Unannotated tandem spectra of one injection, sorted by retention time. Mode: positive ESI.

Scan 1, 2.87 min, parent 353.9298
92.026	16
120.021	46
138.031	100
218.756	15
289.886	24
303.329	5
307.897	38
312.904	20
330.914	44
353.930	7

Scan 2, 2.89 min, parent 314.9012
54.047	4
64.031	8
67.019	4
92.026	21
120.021	46
138.031	100
291.886	16
305.865	5
309.895	30
314.902	8

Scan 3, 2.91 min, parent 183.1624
56.943	9
57.071	10
72.938	14
74.097	100
90.948	9
113.964	65
131.974	30
141.959	8
155.976	16
159.970	17

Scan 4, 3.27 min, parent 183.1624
57.071	10
72.938	14
74.097	100
90.948	12
113.964	62
131.974	33
141.959	13
155.975	17
159.970	20
177.957	10

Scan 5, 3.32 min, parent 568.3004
57.070	7
74.097	100
303.312	9
303.346	6

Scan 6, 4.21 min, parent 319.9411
149.047	12
193.019	48
195.035	12
215.965	18
216.826	24
227.948	13
239.025	35
241.042	19
273.932	100
319.941	68

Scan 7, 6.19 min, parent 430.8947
187.039	9
215.034	8
240.042	12
256.037	28
270.052	7
271.060	30
334.955	11
336.953	11
349.978	97
351.976	100

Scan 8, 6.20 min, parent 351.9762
187.039	14
215.034	9
228.042	7
240.042	13
256.036	29
270.052	4
292.963	6
308.957	6
336.952	21
351.976	100

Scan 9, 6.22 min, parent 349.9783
187.039	13
215.034	8
228.041	8
240.041	14
256.037	31
270.052	5
290.965	6
306.959	5
334.955	21
349.978	100

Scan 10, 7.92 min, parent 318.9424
182.035	5
210.031	13
228.041	40
234.957	6
262.952	31
318.942	100

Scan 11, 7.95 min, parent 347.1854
53.069	5
176.047	7
186.105	17
187.075	90
219.101	70
224.277	8
269.154	20
315.159	100
315.364	6
347.184	72

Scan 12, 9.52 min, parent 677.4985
57.071	6
74.097	100
126.027	5
157.910	5
174.129	6
303.338	9
339.080	6
408.788	6
564.243	6

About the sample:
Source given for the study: environmental samples
MS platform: Q Exactive HF
Preparation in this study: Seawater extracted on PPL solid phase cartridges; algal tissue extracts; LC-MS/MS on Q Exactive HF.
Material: algal tissue extract
Setting: kelp forest site 2
Project: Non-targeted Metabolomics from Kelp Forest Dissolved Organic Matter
